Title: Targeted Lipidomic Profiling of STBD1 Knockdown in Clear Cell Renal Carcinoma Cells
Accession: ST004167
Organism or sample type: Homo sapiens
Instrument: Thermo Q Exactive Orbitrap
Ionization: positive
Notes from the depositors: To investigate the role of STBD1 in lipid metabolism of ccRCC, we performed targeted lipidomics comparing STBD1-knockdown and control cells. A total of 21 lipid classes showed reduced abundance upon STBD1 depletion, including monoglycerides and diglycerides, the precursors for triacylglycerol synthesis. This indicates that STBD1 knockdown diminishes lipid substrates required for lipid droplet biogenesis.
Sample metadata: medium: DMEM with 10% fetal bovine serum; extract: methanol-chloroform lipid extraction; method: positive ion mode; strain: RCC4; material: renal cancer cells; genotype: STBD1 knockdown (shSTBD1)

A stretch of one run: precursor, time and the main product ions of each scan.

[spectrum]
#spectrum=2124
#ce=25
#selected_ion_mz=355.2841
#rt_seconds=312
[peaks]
90.9776	38%
95.0859	46%
243.8356	33%
355.2831	100%

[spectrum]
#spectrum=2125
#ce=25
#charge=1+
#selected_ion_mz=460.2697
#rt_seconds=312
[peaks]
90.2661	32%
97.4809	43%
104.3260	32%
119.0857	100%
128.5245	29%
128.7209	28%
135.0803	32%
167.2356	30%

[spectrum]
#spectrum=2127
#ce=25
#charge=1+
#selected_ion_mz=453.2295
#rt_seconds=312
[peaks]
97.4823	4%
102.1283	100%

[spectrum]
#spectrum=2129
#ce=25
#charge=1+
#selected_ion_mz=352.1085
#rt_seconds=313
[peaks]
102.1282	100%

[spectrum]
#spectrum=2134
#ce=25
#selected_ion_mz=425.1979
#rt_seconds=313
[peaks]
81.1171	36%
84.0132	34%
88.1125	100%
153.9837	31%
220.9357	68%

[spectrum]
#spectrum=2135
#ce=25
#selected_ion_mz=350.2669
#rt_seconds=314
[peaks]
90.9770	33%
108.8528	30%
239.1974	35%
261.8376	38%
304.2597	100%
350.2651	97%

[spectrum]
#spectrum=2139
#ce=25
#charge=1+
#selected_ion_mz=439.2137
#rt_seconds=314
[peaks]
88.1128	34%
102.1283	100%
131.1436	5%
435.4376	6%

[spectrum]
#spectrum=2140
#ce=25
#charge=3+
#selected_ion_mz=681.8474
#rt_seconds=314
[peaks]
79.5725	18%
81.4452	15%
81.4570	18%
87.0448	37%
92.5906	19%
95.3430	17%
97.4818	32%
99.0807	40%
101.0966	21%
108.0863	58%
115.0757	70%
117.0914	100%
150.5681	19%
155.0010	18%
157.1223	27%
168.4845	20%
175.1332	52%
198.6690	20%
210.3599	17%
233.1746	45%
248.8343	19%
392.1017	22%
603.8448	24%
708.0405	19%
1343.2971	23%
1428.9962	22%

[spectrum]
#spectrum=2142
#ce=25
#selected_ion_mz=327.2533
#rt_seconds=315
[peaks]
79.0550	33%
81.0706	50%
83.0862	37%
89.0600	78%
95.0859	55%
127.1118	45%
180.8233	34%
195.1796	39%
209.2108	39%
229.9998	53%
271.2263	41%
327.2517	100%

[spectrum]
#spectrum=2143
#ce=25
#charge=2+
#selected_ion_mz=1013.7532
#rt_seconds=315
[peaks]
87.0449	32%
92.4321	13%
97.4828	59%
99.0811	48%
100.2233	12%
115.0757	53%
117.0912	100%
136.7954	15%
148.6600	14%
152.9763	13%
157.1223	22%
166.1275	20%
175.1332	46%
233.1757	28%
291.2168	20%
328.6324	13%
399.2021	13%
402.7455	12%
486.7010	13%
640.2568	15%
717.2597	15%
995.0679	14%
1077.9282	14%
1510.7095	18%

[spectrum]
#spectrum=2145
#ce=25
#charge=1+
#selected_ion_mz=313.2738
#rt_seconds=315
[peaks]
81.0704	58%
95.0855	49%
109.1022	56%
123.1171	50%
301.1498	60%
313.2729	100%

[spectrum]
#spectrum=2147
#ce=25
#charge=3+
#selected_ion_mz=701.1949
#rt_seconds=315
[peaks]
84.9925	29%
87.0446	30%
110.2393	22%
117.0913	100%
152.4086	26%
175.1328	46%
176.3354	22%
233.1746	35%
239.1270	24%
304.0639	20%
504.6903	22%
580.6121	85%
1993.6659	26%

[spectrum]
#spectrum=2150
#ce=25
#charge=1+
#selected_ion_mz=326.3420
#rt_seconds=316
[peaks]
97.4824	17%
143.6396	7%
326.3418	100%

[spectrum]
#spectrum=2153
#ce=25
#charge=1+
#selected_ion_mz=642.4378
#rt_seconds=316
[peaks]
93.9863	6%
119.0858	100%
137.9755	6%
192.8260	8%
250.7175	6%
408.8619	6%

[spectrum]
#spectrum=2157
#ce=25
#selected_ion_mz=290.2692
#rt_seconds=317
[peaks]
162.0888	5%
175.9953	6%
200.2443	5%
242.2480	20%
290.2683	100%

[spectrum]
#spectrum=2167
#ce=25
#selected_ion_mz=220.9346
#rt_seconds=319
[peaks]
90.9773	100%
161.0967	8%

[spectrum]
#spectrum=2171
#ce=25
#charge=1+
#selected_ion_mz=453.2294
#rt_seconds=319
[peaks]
102.1283	100%

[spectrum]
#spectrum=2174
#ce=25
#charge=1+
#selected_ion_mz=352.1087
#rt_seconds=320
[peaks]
85.9110	8%
102.1282	100%
189.1480	6%
223.1964	7%
239.1564	8%

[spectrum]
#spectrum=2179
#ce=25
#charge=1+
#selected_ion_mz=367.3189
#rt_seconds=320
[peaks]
90.2085	19%
97.4801	43%
97.4855	28%
98.2149	18%
112.6820	20%
112.8438	20%
114.7170	20%
134.5898	21%
367.3177	100%

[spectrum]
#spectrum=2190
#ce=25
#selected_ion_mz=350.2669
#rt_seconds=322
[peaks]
88.8710	27%
123.8799	26%
175.8200	27%
304.2608	100%
350.2647	82%

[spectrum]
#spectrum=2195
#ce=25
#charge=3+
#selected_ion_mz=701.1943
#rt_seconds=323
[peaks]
75.8321	18%
78.9180	17%
85.1958	20%
87.0448	60%
99.0813	32%
101.0972	24%
101.1661	18%
107.1750	17%
108.0862	20%
108.9356	19%
115.0757	61%
117.0913	100%
157.1230	30%
163.0734	19%
175.1332	85%
233.1749	54%
279.6783	19%
355.0698	25%
626.4797	21%
667.0142	20%
767.0153	22%
1143.4435	22%
1650.5878	32%

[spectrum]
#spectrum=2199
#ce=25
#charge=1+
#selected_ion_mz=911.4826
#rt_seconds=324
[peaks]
83.0321	6%
242.1416	7%
303.6911	6%
501.1007	8%
509.2046	80%
527.2150	11%
911.4818	100%

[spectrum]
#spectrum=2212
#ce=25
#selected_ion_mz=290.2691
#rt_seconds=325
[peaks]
122.0820	8%
242.2481	10%
290.2673	100%

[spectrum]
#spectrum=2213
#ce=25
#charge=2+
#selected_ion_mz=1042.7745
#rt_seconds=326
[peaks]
87.0448	54%
89.0340	22%
97.4835	45%
108.0861	39%
115.0754	37%
117.0913	100%
156.7386	22%
175.1331	61%
233.1749	24%
248.2052	25%
580.5435	70%
580.6285	48%
717.5679	24%
1557.1160	26%

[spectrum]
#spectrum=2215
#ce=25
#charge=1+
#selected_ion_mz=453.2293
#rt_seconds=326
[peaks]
102.1282	100%

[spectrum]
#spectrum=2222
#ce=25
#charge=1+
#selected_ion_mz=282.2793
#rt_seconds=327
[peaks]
83.0859	23%
135.1170	21%
214.0067	25%
220.9085	19%
247.2424	25%
270.2367	22%
282.2785	100%

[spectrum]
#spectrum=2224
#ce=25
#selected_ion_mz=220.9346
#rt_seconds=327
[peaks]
81.0706	8%
90.9772	100%
129.1302	9%

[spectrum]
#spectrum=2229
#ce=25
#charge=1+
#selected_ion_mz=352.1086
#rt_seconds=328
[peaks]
79.0010	5%
102.1283	100%
282.0001	6%
315.8322	5%

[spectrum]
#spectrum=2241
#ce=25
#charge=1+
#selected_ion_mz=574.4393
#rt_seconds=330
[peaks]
88.1128	100%
271.8182	7%
428.5053	9%
478.6559	8%

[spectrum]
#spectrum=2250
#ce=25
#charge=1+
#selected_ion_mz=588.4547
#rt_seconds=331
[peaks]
102.1283	100%

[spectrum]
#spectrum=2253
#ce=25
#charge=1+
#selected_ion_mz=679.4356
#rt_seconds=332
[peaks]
85.1022	19%
116.0713	12%
160.0434	59%
176.0712	26%
217.0645	100%
220.0432	30%
280.7409	11%
318.0787	12%
335.1078	64%
502.3908	40%
646.2083	12%

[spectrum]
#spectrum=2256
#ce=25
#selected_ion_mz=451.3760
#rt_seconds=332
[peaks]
86.0861	6%
93.8975	6%
109.9492	6%
451.3765	100%

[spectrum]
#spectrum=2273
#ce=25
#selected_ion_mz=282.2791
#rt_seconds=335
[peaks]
81.0706	13%
83.0863	19%
90.9774	9%
97.1019	25%
109.1018	17%
111.1170	15%
114.0915	9%
114.8805	7%
121.1014	17%
135.1170	9%
214.0047	10%
247.2405	14%
265.2526	23%
282.2787	100%

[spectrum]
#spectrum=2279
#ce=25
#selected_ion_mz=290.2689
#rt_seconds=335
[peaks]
90.9773	9%
122.0814	7%
242.2480	14%
290.2680	100%

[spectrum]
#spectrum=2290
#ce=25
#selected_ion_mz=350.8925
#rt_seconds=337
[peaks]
90.9773	100%
171.9617	39%
186.1036	35%
217.0571	42%
250.0548	41%
259.2921	38%

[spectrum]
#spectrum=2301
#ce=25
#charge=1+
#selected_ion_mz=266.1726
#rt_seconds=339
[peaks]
131.0767	14%
145.1515	14%
266.1726	100%

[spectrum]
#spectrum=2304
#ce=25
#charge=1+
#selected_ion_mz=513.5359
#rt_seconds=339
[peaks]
256.2634	100%
284.2947	94%
513.5361	30%

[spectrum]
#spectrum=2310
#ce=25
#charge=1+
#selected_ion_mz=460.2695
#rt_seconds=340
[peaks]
119.0859	100%
135.0809	41%
208.8941	24%
215.7858	24%

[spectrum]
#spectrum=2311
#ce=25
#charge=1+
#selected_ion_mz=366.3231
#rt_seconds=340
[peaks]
79.9525	5%
92.0609	4%
118.0208	5%
149.0934	5%
224.2149	5%
366.3230	100%

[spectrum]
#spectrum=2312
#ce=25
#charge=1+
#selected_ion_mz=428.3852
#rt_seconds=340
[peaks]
97.4805	100%
136.7184	65%
159.5614	63%
190.8048	58%
